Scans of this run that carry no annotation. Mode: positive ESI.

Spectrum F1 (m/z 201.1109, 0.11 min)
#m/z RA
111.080 282
129.048 932
147.050 55
153.138 19
155.032 42
157.005 34
165.134 27
169.003 178
173.029 38
183.060 999

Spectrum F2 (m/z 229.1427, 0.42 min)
#m/z RA
101.088 32
111.093 77
129.102 401
141.149 46
147.064 465
182.957 27
193.105 124
197.035 36
201.032 20
211.131 999

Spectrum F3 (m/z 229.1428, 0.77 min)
#m/z RA
111.090 82
129.103 406
141.110 50
147.049 498
182.976 26
193.119 126
196.978 42
201.007 15
211.124 999
211.783 42

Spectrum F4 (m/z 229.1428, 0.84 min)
#m/z RA
111.132 73
129.103 396
141.156 46
147.115 459
183.042 25
185.010 23
193.158 114
197.013 38
201.025 16
211.172 999

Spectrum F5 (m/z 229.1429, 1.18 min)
#m/z RA
83.118 43
129.103 378
141.105 39
147.118 470
183.098 23
185.091 14
193.143 127
197.056 26
201.123 17
211.168 999

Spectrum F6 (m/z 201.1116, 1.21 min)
#m/z RA
111.112 296
129.104 999
147.109 68
153.130 18
155.048 35
157.107 24
165.174 24
169.046 181
173.019 36
183.115 928

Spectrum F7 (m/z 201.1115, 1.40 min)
#m/z RA
101.075 39
111.109 291
129.082 999
153.181 18
155.073 32
156.999 22
165.169 21
169.010 200
173.088 45
183.114 941

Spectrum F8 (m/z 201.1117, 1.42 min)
#m/z RA
101.098 40
111.057 292
129.049 999
147.055 75
153.081 21
154.933 30
165.104 18
168.972 154
173.003 39
183.085 988

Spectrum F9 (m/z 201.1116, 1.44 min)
#m/z RA
101.117 33
111.089 315
129.062 999
147.053 70
154.964 29
156.906 25
165.177 19
168.986 142
173.040 27
183.065 938

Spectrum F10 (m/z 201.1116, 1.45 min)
#m/z RA
101.074 37
111.078 319
129.058 973
147.042 81
155.022 60
157.030 27
165.076 28
169.018 182
173.013 43
183.123 999

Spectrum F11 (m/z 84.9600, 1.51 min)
#m/z RA
55.088 52
57.100 999
59.053 329
67.146 204
71.225 320

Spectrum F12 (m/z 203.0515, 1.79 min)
#m/z RA
81.016 195
83.029 249
89.125 25
113.142 65
135.101 44
143.056 999
160.026 15
171.063 54
175.094 106
185.114 186

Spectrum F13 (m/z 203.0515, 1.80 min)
#m/z RA
83.068 197
113.121 115
130.171 12
143.067 999
167.190 27
174.175 72
185.135 73

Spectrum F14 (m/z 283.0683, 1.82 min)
#m/z RA
152.996 423
157.172 75
165.121 57
214.930 145
217.075 145
219.210 128
224.845 115
239.091 999
245.029 115
246.976 147

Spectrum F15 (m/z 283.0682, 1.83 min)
#m/z RA
153.000 404
214.831 140
217.167 136
219.202 97
222.986 79
224.949 105
239.094 999
240.118 41
244.981 63
247.009 95

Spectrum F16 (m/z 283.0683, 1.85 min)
#m/z RA
152.975 471
214.847 173
217.234 164
219.175 116
223.061 108
224.860 109
239.109 999
240.159 74
245.016 97
247.040 75

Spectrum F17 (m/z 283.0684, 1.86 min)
#m/z RA
152.931 465
165.037 63
214.836 94
217.125 177
219.207 154
222.902 114
224.886 101
239.043 999
244.972 152
247.022 206

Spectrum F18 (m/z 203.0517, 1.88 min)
#m/z RA
81.088 22
83.098 135
102.014 28
143.077 999
159.199 45
185.124 233

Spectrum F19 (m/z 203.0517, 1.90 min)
#m/z RA
83.102 30
88.104 191
116.127 82
143.022 999
145.052 18
146.076 49
158.104 48
159.156 74
175.187 90
185.069 324

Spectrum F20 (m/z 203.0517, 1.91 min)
#m/z RA
81.068 33
83.038 80
113.114 27
116.097 428
143.119 398
158.141 999
160.161 36
172.143 331
175.072 52
185.088 258

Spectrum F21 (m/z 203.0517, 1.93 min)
#m/z RA
70.043 92
71.071 33
83.093 82
116.098 584
133.145 413
143.057 268
158.118 670
159.061 39
172.100 999
185.170 146

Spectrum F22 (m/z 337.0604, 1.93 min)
#m/z RA
175.085 223
203.115 999
204.046 728
217.097 638
221.110 118
233.096 192
247.088 941
279.125 620
291.113 137
293.157 125

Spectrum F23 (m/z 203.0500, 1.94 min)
#m/z RA
115.102 217
133.049 403
136.980 12
143.110 156
159.058 26
172.155 999
185.099 135

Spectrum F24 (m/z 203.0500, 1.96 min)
#m/z RA
88.091 295
100.065 658
116.135 490
125.124 395
126.080 290
133.134 300
142.981 227
158.071 669
172.109 999
185.108 504

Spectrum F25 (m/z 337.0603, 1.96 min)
#m/z RA
175.072 264
203.074 999
204.002 731
217.066 657
221.091 120
233.074 215
247.087 929
279.095 671
291.138 166
293.128 108

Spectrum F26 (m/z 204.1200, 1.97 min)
#m/z RA
60.081 149
85.051 999
145.054 829

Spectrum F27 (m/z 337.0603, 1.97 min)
#m/z RA
175.041 245
203.060 999
203.981 733
217.034 611
221.035 121
233.045 204
247.065 912
279.106 647
291.117 138
293.122 119

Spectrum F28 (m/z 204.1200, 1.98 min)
#m/z RA
60.060 163
85.019 999
144.128 64
145.036 855

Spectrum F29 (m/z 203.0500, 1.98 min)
#m/z RA
83.086 34
100.125 849
115.066 157
116.116 299
125.096 296
143.120 285
146.049 29
172.172 700
185.119 999
186.128 321

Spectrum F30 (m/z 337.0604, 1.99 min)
#m/z RA
175.089 245
203.101 999
204.031 736
217.104 593
221.087 116
233.103 194
247.135 945
279.131 619
291.135 135
293.172 99

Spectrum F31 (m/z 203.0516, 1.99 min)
#m/z RA
88.111 316
100.136 942
116.066 360
125.084 526
133.080 289
143.102 520
158.086 597
172.195 792
185.169 999
186.213 145

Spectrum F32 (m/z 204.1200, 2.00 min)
#m/z RA
60.073 171
85.046 999
144.144 55
145.118 867
186.150 12

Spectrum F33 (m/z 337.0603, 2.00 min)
#m/z RA
175.054 246
203.088 999
204.029 713
217.085 598
221.111 113
233.122 195
247.119 884
279.151 640
291.127 150
293.176 122

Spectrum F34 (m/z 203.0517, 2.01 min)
#m/z RA
81.036 86
115.117 136
116.129 308
125.139 348
126.125 310
133.091 250
143.128 709
172.200 999
175.185 139
185.139 866

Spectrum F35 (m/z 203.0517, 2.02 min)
#m/z RA
72.069 103
81.085 44
83.107 164
116.139 408
141.080 88
143.064 874
172.109 931
175.119 79
185.173 999
186.145 159

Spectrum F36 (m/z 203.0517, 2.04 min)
#m/z RA
83.030 98
88.102 478
125.137 390
126.121 342
133.089 281
143.093 959
158.164 785
172.155 999
185.087 860
186.144 509

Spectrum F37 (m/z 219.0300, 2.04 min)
#m/z RA
83.000 999
90.960 247
99.111 70
151.046 165
159.088 503
173.094 64
177.050 148
201.116 145
202.048 104
203.215 70

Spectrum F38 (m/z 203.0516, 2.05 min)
#m/z RA
81.008 78
83.104 109
113.155 150
116.132 341
126.141 184
133.144 160
143.039 949
158.162 419
172.087 999
185.183 511

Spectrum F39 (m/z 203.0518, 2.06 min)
#m/z RA
83.009 38
113.143 54
115.147 109
116.128 472
133.043 213
143.060 454
147.129 41
158.111 322
172.186 488
185.060 999

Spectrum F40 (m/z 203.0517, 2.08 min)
#m/z RA
83.048 51
125.153 160
133.142 382
143.119 999
158.182 576
159.126 100
161.009 46
172.094 685
175.169 111
185.180 899

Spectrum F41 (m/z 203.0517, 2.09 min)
#m/z RA
82.956 117
115.069 315
116.093 433
126.132 93
143.152 771
150.141 199
173.124 140
175.112 74
185.050 999
186.063 313

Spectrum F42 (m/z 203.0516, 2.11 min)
#m/z RA
70.072 75
88.077 112
100.139 777
116.128 377
125.098 146
133.170 195
143.083 962
172.162 335
185.137 999
186.199 170

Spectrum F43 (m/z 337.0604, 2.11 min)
#m/z RA
175.091 224
203.126 999
204.041 689
217.071 607
221.104 122
233.083 187
247.127 903
279.133 613
291.100 137
293.180 116

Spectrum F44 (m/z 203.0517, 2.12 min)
#m/z RA
100.094 481
116.152 312
133.128 231
143.116 549
145.128 55
158.181 423
160.200 72
175.034 179
185.122 999
186.226 193

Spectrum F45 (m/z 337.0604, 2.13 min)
#m/z RA
175.056 237
203.099 999
204.017 699
217.094 599
221.077 116
233.092 179
247.131 887
279.152 618
291.118 144
293.164 101

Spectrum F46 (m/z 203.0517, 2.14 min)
#m/z RA
100.051 538
116.150 227
126.160 225
133.139 88
143.055 713
158.184 456
172.217 584
175.207 80
185.130 999
186.170 65

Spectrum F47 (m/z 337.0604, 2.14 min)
#m/z RA
175.102 215
203.101 999
204.040 692
217.090 602
221.089 115
233.119 194
247.146 869
279.147 583
291.155 126
293.172 117

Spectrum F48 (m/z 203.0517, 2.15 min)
#m/z RA
83.063 113
88.074 580
100.130 999
143.112 755
159.050 148
160.143 54
174.992 162
185.157 917
186.226 213
188.159 52

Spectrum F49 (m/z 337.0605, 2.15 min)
#m/z RA
175.075 243
203.077 999
204.001 727
217.077 621
221.095 109
233.065 195
247.117 893
279.090 614
291.086 127
293.128 110

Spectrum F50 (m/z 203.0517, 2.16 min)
#m/z RA
100.082 900
115.085 214
116.111 730
126.147 227
143.063 513
158.114 222
172.172 732
175.017 90
185.123 999
186.217 314

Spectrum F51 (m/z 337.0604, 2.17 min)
#m/z RA
175.052 230
203.088 999
204.023 676
217.063 640
221.080 110
233.069 182
247.095 893
279.112 626
291.073 127
293.133 113

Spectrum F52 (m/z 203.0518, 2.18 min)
#m/z RA
81.099 53
88.102 260
126.159 248
133.094 235
143.024 506
158.126 259
172.141 577
175.119 72
185.196 999
186.231 157

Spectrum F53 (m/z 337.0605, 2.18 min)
#m/z RA
175.062 240
203.075 999
203.992 700
217.060 633
221.068 114
233.072 188
247.067 890
279.104 595
291.092 131
293.105 111

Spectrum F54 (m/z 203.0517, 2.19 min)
#m/z RA
90.087 57
125.159 345
129.983 66
142.995 382
158.072 447
159.106 91
172.091 783
175.184 103
185.136 999
186.095 285

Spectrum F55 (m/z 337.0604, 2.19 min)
#m/z RA
175.049 229
203.065 999
204.004 752
217.072 651
221.045 129
233.061 201
247.079 937
279.100 604
291.115 111
293.125 110

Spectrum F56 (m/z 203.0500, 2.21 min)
#m/z RA
70.082 75
100.130 659
115.040 159
116.101 269
133.145 284
143.050 530
158.187 472
159.075 130
172.181 916
185.114 999

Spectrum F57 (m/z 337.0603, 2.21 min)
#m/z RA
175.073 221
203.089 999
204.026 724
217.080 614
221.074 110
233.073 202
247.080 905
279.089 566
291.086 120
293.143 101

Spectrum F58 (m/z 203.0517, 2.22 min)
#m/z RA
100.121 755
115.156 179
125.165 193
126.105 141
129.156 124
133.080 295
158.158 533
172.128 398
175.180 108
185.148 999

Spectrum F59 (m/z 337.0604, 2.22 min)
#m/z RA
175.084 225
203.120 999
204.041 719
217.096 642
221.092 117
233.086 195
247.118 858
279.117 594
291.135 125
293.134 98

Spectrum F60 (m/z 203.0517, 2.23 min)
#m/z RA
125.163 236
126.086 352
133.154 398
143.110 648
158.194 517
159.035 189
172.101 776
175.134 201
185.133 999
186.117 253

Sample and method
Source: Homo sapiens
MS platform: LTQ Orbitrap Velos (Thermo Scientific)
Material: maternal plasma
Data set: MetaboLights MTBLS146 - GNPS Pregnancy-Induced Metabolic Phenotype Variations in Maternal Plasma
